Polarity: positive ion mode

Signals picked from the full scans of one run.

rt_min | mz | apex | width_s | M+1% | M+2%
12.06 | 104.507 | 3.0e0 | 3 | - | -
12.07 | 282.921 | 1.4e1 | 4 | - | -
12.07 | 188.988 | 9.1e0 | 5 | - | -
12.08 | 117.974 | 3.7e0 | 5 | - | -
12.09 | 371.275 | 5.0e1 | 5 | - | -
12.09 | 128.949 | 1.9e1 | 5 | - | -
12.09 | 115.965 | 1.9e1 | 11 | - | -
12.09 | 291.267 | 1.6e1 | 3 | - | -
12.09 | 108.014 | 6.1e0 | 4 | - | -
12.12 | 184.986 | 8.8e1 | 5 | - | -
12.12 | 100.509 | 4.7e1 | 6 | - | -
12.12 | 155.964 | 1.0e1 | 6 | - | -
12.13 | 445.306 | 8.8e1 | 2 | - | -
12.13 | 112.519 | 3.8e1 | 7 | - | -
12.15 | 245.873 | 1.0e1 | 4 | - | -
12.16 | 100.511 | 6.4e1 | 6 | - | -
12.16 | 108.029 | 9.1e0 | 4 | - | -
12.17 | 484.370 | 1.6e1 | 6 | - | -
12.17 | 108.965 | 1.1e1 | 5 | - | -
12.18 | 445.314 | 8.5e1 | 3 | - | -
12.18 | 243.887 | 1.9e1 | 4 | - | -
12.18 | 102.030 | 1.1e1 | 4 | - | -
12.18 | 157.027 | 5.4e0 | 4 | - | -
12.18 | 102.088 | 5.1e0 | 4 | - | -
12.19 | 142.978 | 2.2e1 | 3 | - | -
12.20 | 241.887 | 3.6e1 | 10 | - | -
12.20 | 335.254 | 1.8e1 | 6 | - | -
12.21 | 102.022 | 1.0e1 | 5 | - | -
12.22 | 111.859 | 5.1e0 | 4 | - | -
12.23 | 112.514 | 3.0e1 | 6 | - | -
12.23 | 328.261 | 9.1e0 | 5 | - | -
12.23 | 372.257 | 9.1e0 | 5 | - | -
12.23 | 143.001 | 6.9e0 | 3 | - | -
12.24 | 111.523 | 6.3e1 | 14 | - | -
12.24 | 140.961 | 2.2e1 | 7 | - | -
12.24 | 349.277 | 8.4e0 | 5 | - | -
12.25 | 153.974 | 1.5e1 | 6 | - | -
12.26 | 112.519 | 3.6e1 | 7 | - | -
12.26 | 195.999 | 3.2e1 | 4 | - | -
12.28 | 236.936 | 7.9e0 | 4 | - | -
12.28 | 130.007 | 7.2e0 | 4 | - | -
12.29 | 111.520 | 5.3e1 | 4 | - | -
12.29 | 493.285 | 6.2e0 | 4 | - | -
12.31 | 243.884 | 2.2e1 | 3 | - | -
12.31 | 151.980 | 1.4e1 | 4 | - | -
12.32 | 139.987 | 3.6e1 | 3 | - | -
12.33 | 108.018 | 1.9e1 | 6 | - | -
12.33 | 155.971 | 1.4e1 | 3 | - | -
12.34 | 141.966 | 9.1e1 | 3 | - | -
12.34 | 140.953 | 2.7e1 | 7 | - | -
12.35 | 182.971 | 9.1e1 | 12 | - | -
12.35 | 224.984 | 1.2e1 | 5 | - | -
12.35 | 115.966 | 1.2e1 | 7 | - | -
12.36 | 517.397 | 8.6e0 | 4 | - | -
12.36 | 193.006 | 7.1e0 | 4 | - | -
12.36 | 111.927 | 5.2e0 | 4 | - | -
12.37 | 112.519 | 3.9e1 | 7 | - | -
12.37 | 142.985 | 1.5e1 | 5 | - | -
12.37 | 144.996 | 1.0e1 | 4 | - | -
12.38 | 183.986 | 1.5e1 | 6 | - | -
12.39 | 802.693 | 3.0e0 | 6 | - | -
12.40 | 112.964 | 9.1e0 | 4 | - | -
12.40 | 125.962 | 2.0e1 | 3 | - | -
12.42 | 110.015 | 6.3e1 | 6 | - | -
12.44 | 186.969 | 9.3e1 | 6 | - | -
12.44 | 143.961 | 4.6e1 | 5 | - | -
12.44 | 113.968 | 3.2e1 | 8 | - | -
12.44 | 101.069 | 2.3e1 | 2 | - | -
12.44 | 151.985 | 8.9e0 | 5 | - | -
12.44 | 110.517 | 8.1e0 | 4 | - | -
12.44 | 605.451 | 5.1e0 | 5 | - | -
12.45 | 223.990 | 7.6e1 | 9 | - | -
12.45 | 130.009 | 1.0e1 | 6 | - | -
12.46 | 102.024 | 1.3e1 | 3 | - | -
12.46 | 141.963 | 8.1e1 | 9 | - | -
12.47 | 113.013 | 2.9e1 | 7 | - | -
12.47 | 518.387 | 5.1e0 | 4 | - | -
12.47 | 112.113 | 3.7e0 | 5 | - | -
12.48 | 111.518 | 6.5e1 | 7 | - | -
12.48 | 126.972 | 1.6e1 | 4 | - | -
12.48 | 159.960 | 9.8e0 | 4 | - | -
12.49 | 100.509 | 4.9e1 | 21 | - | -
12.49 | 101.509 | 8.1e0 | 5 | - | -
12.51 | 223.987 | 7.7e1 | 3 | - | -
12.51 | 101.015 | 8.4e0 | 5 | - | -
12.51 | 293.880 | 4.1e0 | 5 | - | -
12.51 | 243.885 | 1.9e1 | 2 | - | -
12.52 | 110.019 | 7.2e1 | 32 | - | -
12.52 | 101.073 | 2.4e1 | 6 | - | -
12.52 | 108.024 | 1.1e1 | 4 | - | -
12.52 | 150.003 | 7.1e0 | 4 | - | -
12.53 | 128.954 | 1.7e1 | 6 | - | -
12.53 | 100.011 | 1.7e1 | 12 | - | -
12.54 | 112.521 | 2.6e1 | 4 | - | -
12.55 | 111.521 | 5.8e1 | 5 | - | -
12.55 | 126.983 | 1.3e1 | 4 | - | -
12.57 | 113.969 | 3.8e1 | 3 | - | -
12.57 | 139.992 | 5.5e1 | 10 | - | -
12.57 | 102.052 | 4.1e0 | 4 | - | -
12.59 | 141.964 | 8.3e1 | 6 | - | -
